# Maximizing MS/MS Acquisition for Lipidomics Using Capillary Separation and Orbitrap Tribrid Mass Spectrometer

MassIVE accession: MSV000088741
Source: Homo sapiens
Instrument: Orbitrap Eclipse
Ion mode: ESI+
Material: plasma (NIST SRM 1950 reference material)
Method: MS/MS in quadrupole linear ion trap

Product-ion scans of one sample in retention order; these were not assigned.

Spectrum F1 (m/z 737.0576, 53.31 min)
```text
102.1061  100
552.9590  73
525.8580  20
511.0320  20
584.9030  18
468.7130  18
585.2730  16
469.0441  14
399.7981  14
400.7560  14
441.7310  14
566.9460  12
426.7440  9
495.7220  7
552.5110  7
74.0750  6
658.9531  6
385.0201  6
398.9330  6
372.1770  5
664.3090  5
357.0200  5
383.7131  5
497.0451  5
414.3080  5
557.7390  5
558.1480  5
515.3150  4
539.7980  4
355.7610  4
563.0261  4
463.0910  4
412.4321  4
576.6290  4
545.5370  4
526.7610  4
```

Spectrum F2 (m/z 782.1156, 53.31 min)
```text
184.0260  100
88.0450  34
553.8741  18
185.1540  13
511.9400  9
586.0870  7
526.9880  6
585.1271  5
553.0151  4
385.7380  4
469.9340  3
600.5701  3
526.6320  3
577.6070  3
653.5320  2
585.7510  2
```

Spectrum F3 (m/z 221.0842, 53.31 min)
```text
149.0070  100
73.0100  26
91.0000  23
93.0300  11
209.0760  11
177.0560  8
74.9420  7
57.0400  3
97.0180  3
121.0360  3
137.0371  3
135.0981  3
167.0440  3
123.0750  3
54.9781  2
163.1020  2
164.9181  2
44.9060  2
109.0510  2
```

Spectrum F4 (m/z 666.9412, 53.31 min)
```text
369.3370  100
543.0220  15
624.6920  14
161.0740  12
515.7700  11
500.7310  10
149.0700  9
147.0811  9
243.1551  9
135.1330  8
458.9980  7
431.7460  7
625.0490  6
259.2420  6
175.0850  6
542.5970  6
416.8410  6
473.8130  5
83.0731  5
109.1391  5
582.7711  4
458.4900  4
431.4240  4
85.0070  4
488.8451  4
122.9970  4
257.3081  4
203.1620  3
102.1390  3
229.2161  3
404.7621  3
121.0280  3
540.7921  3
649.3671  3
107.1481  3
247.2200  3
```

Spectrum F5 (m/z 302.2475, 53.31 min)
```text
99.0270  100
213.0450  16
141.0520  6
56.9420  4
163.0140  4
123.0141  3
102.0410  2
81.0320  2
```

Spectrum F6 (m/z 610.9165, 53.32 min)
```text
355.9951  100
355.0821  32
73.0610  15
221.1850  14
299.0041  13
510.9450  11
483.9250  10
378.7380  10
240.1870  9
299.9781  8
419.9240  8
222.0330  7
284.8210  7
239.2300  7
514.7140  7
355.4010  7
354.7810  6
415.9991  6
426.6981  5
91.0131  5
399.6550  5
484.5791  5
299.3450  5
575.6040  4
238.8650  4
436.9361  4
401.7820  4
538.3110  4
401.0131  4
441.7330  4
526.8311  4
516.5800  4
427.1550  4
442.0510  4
285.7940  3
257.2610  3
```

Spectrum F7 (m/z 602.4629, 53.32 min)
```text
412.8670  100
399.9181  87
454.7810  80
135.1560  67
496.9991  64
320.2821  62
584.3770  57
121.0901  49
71.0290  47
111.1400  45
374.4401  44
572.8020  42
470.0370  41
384.6911  39
413.2290  38
108.8990  37
262.3141  36
515.3020  34
80.9820  33
512.0410  32
271.2380  32
469.5000  31
423.0790  31
484.0380  29
584.7010  29
484.6880  28
399.3580  28
83.0201  28
526.0660  27
485.3220  27
468.7520  26
68.9671  26
133.0680  25
455.3260  25
384.1560  24
397.2740  24
```

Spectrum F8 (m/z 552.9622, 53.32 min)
```text
383.7451  100
238.9920  40
467.9220  38
426.0800  38
355.7210  32
221.0621  30
425.6670  28
509.9571  21
371.1020  21
241.0430  18
225.1030  16
297.0960  16
223.0110  16
240.1170  14
301.0720  14
227.0430  13
382.7100  13
295.1910  11
221.9550  11
148.9550  10
298.9280  10
167.0320  8
424.7061  6
357.1690  5
299.3311  5
370.0861  5
300.0220  5
226.0850  5
369.1950  5
150.9540  4
384.4240  4
150.0070  4
228.8580  4
313.1210  3
73.1061  3
481.7770  3
```

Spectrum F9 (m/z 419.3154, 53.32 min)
```text
171.0570  100
172.0760  77
71.0040  47
56.9281  39
150.0341  29
148.8830  18
392.8501  16
57.9510  15
402.7630  14
403.3160  11
329.3031  10
151.1550  8
338.9060  8
89.0501  8
227.1950  6
375.4130  6
232.2891  6
284.7390  6
353.2090  6
317.1690  6
312.3240  6
207.2021  6
121.0110  5
378.8180  5
311.1330  5
311.8030  4
169.1470  4
179.0901  4
217.1450  4
133.0240  4
336.9220  4
192.2000  4
333.2550  4
275.0710  4
391.9780  3
152.0780  3
```

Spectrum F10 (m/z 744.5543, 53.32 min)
```text
184.0531  100
603.4821  32
512.8391  14
603.7960  12
497.8520  8
621.9010  6
455.9340  6
428.9190  5
540.4340  4
355.0701  4
538.8481  4
550.2050  4
539.7080  4
513.1860  4
555.9860  3
413.7631  3
102.0921  3
540.0421  3
86.1190  3
540.9030  3
470.9781  3
97.1100  3
227.0080  3
284.0311  3
309.3260  2
125.1390  2
82.9000  2
511.7121  2
572.9370  2
201.9990  2
397.9230  2
263.1571  2
137.1570  2
554.2760  2
470.2310  2
109.0080  2
```

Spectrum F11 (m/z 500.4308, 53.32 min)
```text
74.0680  100
102.0490  32
117.0950  5
88.0941  5
101.0690  4
303.2020  3
305.9451  3
103.1420  2
184.0710  2
356.7370  2
372.6811  2
482.3400  2
```

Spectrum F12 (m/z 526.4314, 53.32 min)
```text
88.9390  100
100.1050  81
327.2071  74
133.0300  74
177.0930  53
425.9960  29
257.1601  28
407.2020  25
184.1850  21
104.0670  19
228.1020  16
202.2321  14
123.0820  14
221.2060  14
57.0121  13
356.8990  13
235.2820  11
141.0690  10
291.0320  10
385.2470  10
91.0820  9
467.3900  9
85.0840  9
270.2000  9
150.0650  9
366.7910  8
183.8340  8
477.9920  8
443.3101  8
211.8760  8
400.6550  8
442.6680  8
73.0020  8
267.2790  8
325.9501  8
484.8321  8
```

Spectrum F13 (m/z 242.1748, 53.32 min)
```text
57.0250  100
88.0721  46
105.0500  44
54.9331  43
199.9970  42
81.0481  40
187.9520  37
84.9930  35
113.8810  33
211.8511  28
213.1051  28
124.0890  27
142.0780  26
139.0010  26
84.1020  24
97.9810  24
169.1740  23
223.9951  23
83.0190  21
86.0381  21
206.0571  20
130.0380  19
102.1241  19
122.0301  17
139.9840  16
94.9040  16
174.0850  16
99.9650  16
103.0930  14
172.0570  14
97.0280  14
195.9120  13
169.9320  13
154.0391  12
149.9890  12
123.0730  11
```

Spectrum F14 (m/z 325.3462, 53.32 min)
```text
56.9580  100
69.0511  54
71.0080  53
97.0280  51
83.0940  44
85.0630  29
102.0301  29
265.1810  25
111.1511  24
109.0680  19
155.1020  15
163.0370  15
243.0870  14
307.3251  14
204.9960  14
308.2461  13
95.0230  12
137.0030  11
58.9370  11
295.1620  10
257.1310  10
144.9680  9
253.1080  8
89.0790  8
293.1270  8
150.9581  7
143.0650  7
306.9410  7
275.1490  7
230.9320  7
95.8710  7
281.3480  7
149.1521  7
86.0160  7
54.9320  6
204.1330  6
```

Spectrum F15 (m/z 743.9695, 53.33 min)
```text
538.8840  100
620.7300  72
496.7930  52
743.9660  37
469.8030  36
454.8660  33
512.1251  31
511.8210  28
412.7290  25
427.7510  19
525.7910  16
702.0000  12
356.8381  12
413.0660  12
454.4420  10
426.8291  9
511.5150  9
483.8500  8
579.2580  8
510.9510  7
468.8741  7
578.7161  7
677.1180  6
561.6461  6
539.4330  5
571.8720  5
399.6820  5
441.9160  5
570.9280  5
401.0901  5
659.8830  5
470.7251  5
158.0311  5
470.2170  4
411.7550  4
484.7811  4
```

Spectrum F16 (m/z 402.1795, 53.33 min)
```text
226.0300  100
225.0661  77
296.0421  74
240.0760  65
222.0550  64
99.0321  61
239.0710  54
221.0601  51
300.1100  47
149.0720  34
295.1300  23
299.0710  21
166.8800  20
100.0590  19
73.0190  19
149.9671  17
171.0990  16
91.0530  15
314.1971  13
167.9830  13
226.9870  12
184.9580  11
313.2510  9
128.9320  9
228.1030  7
73.9541  7
227.7590  6
282.1190  5
156.9661  5
101.9220  4
284.2150  4
228.9210  3
281.1610  3
386.0620  3
300.7531  3
385.2050  3
```

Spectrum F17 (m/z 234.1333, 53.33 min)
```text
172.9870  100
217.1401  89
154.9951  61
111.0140  53
82.9690  15
199.1041  13
57.0530  12
89.0450  9
43.0091  8
216.2271  6
147.0310  5
177.8750  5
99.0421  5
70.9410  5
132.9630  5
192.1461  4
68.8851  4
170.9551  4
159.9170  4
206.0511  3
113.0170  3
92.9090  3
86.9990  3
174.0780  3
59.0261  2
189.9910  2
149.9950  2
```

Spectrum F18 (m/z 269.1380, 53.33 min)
```text
99.0421  100
56.9800  56
100.0141  35
71.0710  31
158.0760  20
228.0750  17
197.1230  13
55.9671  12
45.9360  10
87.9880  10
88.9670  9
81.0200  7
109.9820  7
69.0660  7
102.0941  7
97.9961  6
83.0690  6
210.1220  6
179.1571  5
193.1760  5
181.1230  5
94.9841  5
235.1870  4
147.0710  4
123.8610  4
70.0791  4
96.1011  4
97.0790  3
255.1370  3
183.0480  3
165.0120  3
217.7810  3
73.9520  3
218.0831  3
168.9940  3
57.9020  3
```

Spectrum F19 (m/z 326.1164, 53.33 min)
```text
241.9431  100
58.9990  39
121.1000  16
88.0670  13
56.9490  12
284.1610  12
165.0480  10
175.1491  9
117.1430  8
182.9450  5
102.0121  5
97.1140  4
266.0851  4
88.9020  4
279.9110  4
94.9730  4
198.2540  3
228.1790  3
112.9770  3
181.9720  3
223.8660  3
309.2400  3
44.9770  3
260.1490  2
68.9050  2
149.1030  2
86.0600  2
298.1270  2
252.2130  2
115.0410  2
193.0721  2
221.1130  2
```

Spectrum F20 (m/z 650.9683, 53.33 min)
```text
549.9991  100
381.8110  60
465.9420  37
523.1221  32
507.7020  32
508.0740  31
482.5500  28
423.7680  26
357.7701  24
581.7631  24
356.6801  21
457.4331  19
621.6560  19
483.8750  18
480.9620  16
424.1520  15
439.1140  13
372.9991  13
464.7731  13
105.0720  13
397.8051  12
603.9670  12
439.8111  12
436.9471  12
582.2730  12
265.3190  10
442.0460  10
452.4300  10
608.0130  10
395.8380  9
262.2830  9
452.8151  9
85.0861  9
523.7090  8
438.3810  8
396.9960  8
```

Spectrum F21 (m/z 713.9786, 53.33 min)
```text
508.9860  100
424.7680  53
382.7400  42
577.0060  39
466.8320  32
603.9330  30
398.6600  25
512.6721  24
439.9570  24
481.8551  22
354.8091  21
383.0820  19
397.8741  19
541.1040  18
467.2811  14
540.6780  14
513.5641  14
428.4170  13
589.7451  12
604.3340  12
495.9091  11
493.9590  11
519.7600  10
561.9930  10
563.0920  10
560.9891  9
697.3840  8
120.9930  8
425.3200  8
536.0721  8
429.7030  7
513.0410  7
550.8540  7
590.0830  7
499.2891  7
604.7180  6
```

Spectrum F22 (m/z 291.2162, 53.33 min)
```text
121.0230  100
197.0520  39
105.0351  19
56.9540  18
273.2501  16
58.9350  15
213.0320  15
163.1281  11
85.0001  11
111.0260  10
69.0510  10
185.1381  8
108.9980  8
106.9971  7
230.9830  7
71.0621  7
221.0121  7
123.0040  7
198.9521  7
119.1311  6
132.9981  6
97.0690  6
83.0510  5
54.9700  5
89.0960  5
177.0860  5
235.0910  5
243.2291  5
179.0860  5
92.9010  4
146.1830  4
263.1260  4
98.9460  4
228.0460  3
115.0190  3
158.0141  3
```

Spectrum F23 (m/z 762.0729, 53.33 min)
```text
184.0220  100
762.0650  21
185.0571  20
300.1761  16
360.8040  16
148.9980  14
617.9800  14
299.0321  13
621.0690  13
416.8690  13
283.2480  12
301.1670  12
285.1170  11
418.3751  10
346.1360  9
431.0160  9
550.2020  9
744.4300  8
355.6820  8
223.0040  8
382.6941  8
743.9690  8
578.4150  8
524.4630  8
186.2080  7
225.1920  7
221.1770  7
385.4260  7
462.6820  7
668.6111  7
362.6850  6
468.8510  6
349.1350  6
407.3390  6
429.8070  6
370.0040  6
```

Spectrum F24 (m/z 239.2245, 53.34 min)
```text
221.0421  100
102.0600  82
91.0900  74
105.0890  18
89.0280  17
72.9761  16
57.0201  16
109.0661  12
137.1201  11
95.0440  8
197.1470  8
133.0990  7
163.0240  7
164.9890  6
97.0931  6
149.0660  6
80.9931  6
68.9330  6
59.9191  5
179.2030  5
66.9381  5
107.1420  5
151.0180  4
83.0031  4
84.9670  4
153.0440  4
166.8801  4
118.9881  4
161.0110  3
120.8840  3
154.9671  3
111.1181  3
58.9790  3
70.9861  3
194.8880  3
112.9961  3
```

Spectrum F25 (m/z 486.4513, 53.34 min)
```text
59.9060  100
102.0720  99
88.0400  66
358.7080  38
402.8720  35
58.9750  31
427.2970  22
132.0710  16
402.3441  14
375.0061  14
430.3560  13
458.4490  13
360.8021  12
123.0780  11
382.0620  11
372.0110  11
453.6710  11
373.9140  10
362.8391  9
376.4550  9
385.8101  9
469.1860  8
359.0340  8
410.0341  8
367.7110  8
359.7460  8
299.3350  7
462.9130  7
256.0421  7
389.4540  7
309.0891  6
375.7210  6
156.2010  6
187.9750  6
264.3150  6
386.2990  6
```

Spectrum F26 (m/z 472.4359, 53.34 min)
```text
88.0851  100
356.8760  85
412.1870  39
384.7600  26
385.4491  20
402.9440  19
60.0630  15
357.9830  15
198.0570  14
88.9600  14
374.8340  13
262.0640  13
143.0760  12
368.1970  12
196.9540  12
74.1011  11
454.5160  11
360.8640  11
66.9140  10
56.9631  10
232.8371  10
445.3400  10
248.8251  9
348.7491  9
202.0971  9
141.0901  9
429.7010  9
408.9950  8
362.3360  7
393.3340  7
223.9980  7
353.3611  7
310.3440  7
204.9930  7
323.2330  7
127.0981  7
```

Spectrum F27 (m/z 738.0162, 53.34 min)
```text
102.1151  100
553.8550  41
526.9550  23
469.8701  17
184.0720  14
512.1000  11
585.7820  9
384.7431  9
511.6650  9
388.4311  6
552.9690  6
285.2320  6
540.6590  5
454.5551  5
310.8840  5
74.0120  5
660.0311  5
459.0500  5
482.8931  5
499.1740  5
539.2010  4
692.2440  4
470.7090  4
513.7521  4
280.2831  4
357.7641  4
586.1830  4
625.9770  4
373.0300  4
427.1790  3
356.4240  3
396.8650  3
378.3500  3
559.1140  3
514.8740  3
400.7361  3
```

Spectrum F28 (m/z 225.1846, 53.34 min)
```text
54.9740  100
104.9611  46
81.0100  35
79.0250  11
146.9641  8
102.1390  6
208.9730  5
95.0990  5
68.9811  4
56.9470  3
99.0740  3
197.0880  3
109.0830  3
164.9830  2
```

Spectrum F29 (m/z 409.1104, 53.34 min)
```text
229.0490  100
271.2250  39
270.8630  30
101.0110  10
97.0710  10
352.8800  10
348.8931  7
382.8681  6
289.1451  6
276.8250  6
230.8780  5
231.2380  4
339.0090  4
217.0500  4
123.1120  4
88.0780  4
210.9940  4
380.1081  4
258.9380  4
238.9380  4
353.8800  3
69.0840  3
366.7080  3
83.0891  3
71.0761  3
145.1340  3
357.1450  3
284.7000  3
304.1950  3
269.0670  3
381.0610  3
334.2321  3
120.8470  3
248.2900  3
85.0311  3
169.0770  3
```

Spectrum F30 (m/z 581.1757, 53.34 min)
```text
423.7830  100
465.9790  82
381.6551  77
412.0960  68
382.1030  47
197.0441  42
411.0580  37
198.1280  32
508.1620  31
353.6830  29
424.2310  27
507.7700  25
549.9171  24
102.0840  23
122.9010  18
354.1221  16
353.2261  14
486.2380  14
550.3220  13
395.8510  12
396.7920  12
507.3900  11
438.8480  11
413.1190  10
333.0211  10
368.3501  9
479.7640  9
460.7660  9
523.3360  9
133.1160  8
498.1290  8
373.0520  8
564.2090  8
554.1140  8
478.1360  8
283.3310  8
```

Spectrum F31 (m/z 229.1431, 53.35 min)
```text
100.0770  100
69.0010  19
54.9211  13
115.0900  12
83.0151  9
114.1170  9
88.0851  8
108.0210  7
151.0811  7
142.1041  6
56.9971  6
95.0520  5
101.0600  4
105.0760  4
70.9600  3
97.1170  3
183.1171  3
73.0870  3
187.1121  3
211.0930  3
81.0470  3
131.0840  3
99.0800  2
88.9680  2
109.0680  2
```

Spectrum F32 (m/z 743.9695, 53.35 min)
```text
622.0650  100
183.9850  81
512.8190  75
539.7940  64
470.9111  44
497.7751  43
540.1760  38
621.5390  33
428.3831  27
413.7410  27
620.8940  24
456.0951  24
485.7720  23
469.7420  23
427.6941  22
538.9570  22
454.8401  21
526.8431  19
470.5230  18
412.7411  18
385.9110  16
484.5401  15
615.7860  15
428.8230  15
579.6780  14
540.5180  14
524.9861  13
511.6070  13
468.7350  12
480.9250  12
515.9341  11
580.0930  11
498.4260  10
543.0981  10
566.6230  9
401.9720  9
```

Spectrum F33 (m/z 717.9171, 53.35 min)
```text
513.0220  100
428.7321  92
565.9031  80
580.9580  77
524.0140  69
495.7780  66
386.7470  57
400.7361  56
470.6601  49
538.0010  47
184.1161  40
498.8170  39
523.6100  39
484.8740  36
538.7421  34
443.8430  33
544.8701  32
594.0480  28
384.8010  28
485.5450  28
608.0030  27
426.8841  26
103.0420  25
469.7350  24
414.7340  22
552.9741  21
516.9560  21
441.7600  21
88.0100  21
527.9970  20
467.9050  20
497.7261  19
399.4441  19
477.7041  18
402.8221  17
387.3021  17
```

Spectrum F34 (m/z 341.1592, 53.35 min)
```text
73.0400  100
91.0021  89
99.0480  86
324.9940  38
56.8940  16
54.9590  12
85.0850  10
70.9830  9
95.0050  6
75.0050  4
81.0940  4
83.0720  4
201.0060  3
69.0070  3
109.0560  3
299.3100  3
117.0830  2
197.1071  2
227.1260  2
102.0760  2
```

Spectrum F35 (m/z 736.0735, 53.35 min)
```text
102.0581  100
552.1040  21
509.7841  17
657.8311  11
74.0591  9
482.7370  7
425.9590  7
524.8740  6
467.9330  6
398.6741  5
384.1310  4
356.0450  4
397.8510  4
551.4740  4
667.0620  3
456.0710  3
399.7251  3
426.8890  3
502.4871  3
508.7731  3
510.3331  3
468.7780  3
556.9810  3
584.0760  3
524.0820  3
74.8981  3
658.2241  3
578.9920  3
513.0071  2
481.8531  2
591.1010  2
700.1190  2
443.8090  2
484.0040  2
302.1420  2
626.1330  2
```

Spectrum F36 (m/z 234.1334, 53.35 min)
```text
57.0661  100
179.1250  90
123.0871  7
118.0701  5
95.0180  4
217.1951  4
121.1201  3
101.0360  3
85.0151  3
58.9991  3
189.1100  2
177.1440  2
174.9861  2
163.0660  2
134.9710  2
```

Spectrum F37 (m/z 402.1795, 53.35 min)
```text
226.9050  100
148.8920  85
224.0031  75
71.0530  63
298.1410  61
226.0870  60
240.1261  57
222.9331  56
227.9721  56
297.0240  35
241.2270  35
302.1230  28
228.9860  27
316.1861  27
224.8371  26
221.0750  25
57.0340  25
88.0280  19
376.3080  19
363.1761  18
242.2370  17
391.1150  17
359.1150  17
241.8660  15
150.9760  15
298.8721  15
213.1670  14
73.9680  13
369.2691  12
85.0960  12
229.9990  12
300.0410  12
296.0980  11
250.9240  11
149.8640  11
314.1221  11
```

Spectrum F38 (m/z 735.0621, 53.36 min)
```text
551.1170  100
523.9020  94
466.9101  50
550.7491  43
382.7451  40
582.9330  39
398.7310  32
511.9810  31
424.8530  29
74.0280  25
439.7660  24
103.1050  23
508.7700  22
481.8811  20
626.6020  17
412.9980  16
88.0741  15
509.2040  14
583.2560  14
469.7710  13
514.0580  13
656.8420  12
526.9050  12
147.0050  12
620.0280  12
493.1260  12
657.1600  12
617.7040  12
397.7630  12
184.0700  11
619.3970  11
355.3631  11
369.6970  11
400.3840  11
544.1300  11
466.4530  9
```

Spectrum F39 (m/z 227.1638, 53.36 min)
```text
54.9631  100
83.0191  64
72.9451  24
56.9330  6
121.0540  5
69.0780  5
100.0220  5
95.1030  5
97.0730  4
209.1680  4
153.0230  4
109.0200  3
93.0520  3
108.0540  3
81.0821  3
106.9380  2
135.0780  2
70.9800  2
123.0100  2
120.0270  2
185.0861  2
```

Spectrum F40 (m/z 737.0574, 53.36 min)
```text
554.0690  100
511.8371  72
88.0680  69
526.8680  65
469.8430  59
384.7000  58
399.8521  52
102.9530  40
401.7200  33
386.3751  28
508.8571  25
73.9800  24
426.8531  24
525.7960  23
567.9971  19
620.6561  18
469.4301  18
356.2581  18
585.9820  18
617.7330  18
403.9210  18
637.5980  17
484.2090  16
552.9830  16
659.7960  16
526.3140  16
415.8690  15
356.7080  15
442.8220  15
513.9990  14
483.8950  14
373.7121  14
720.0680  14
357.8440  13
486.1010  13
390.1540  13
```
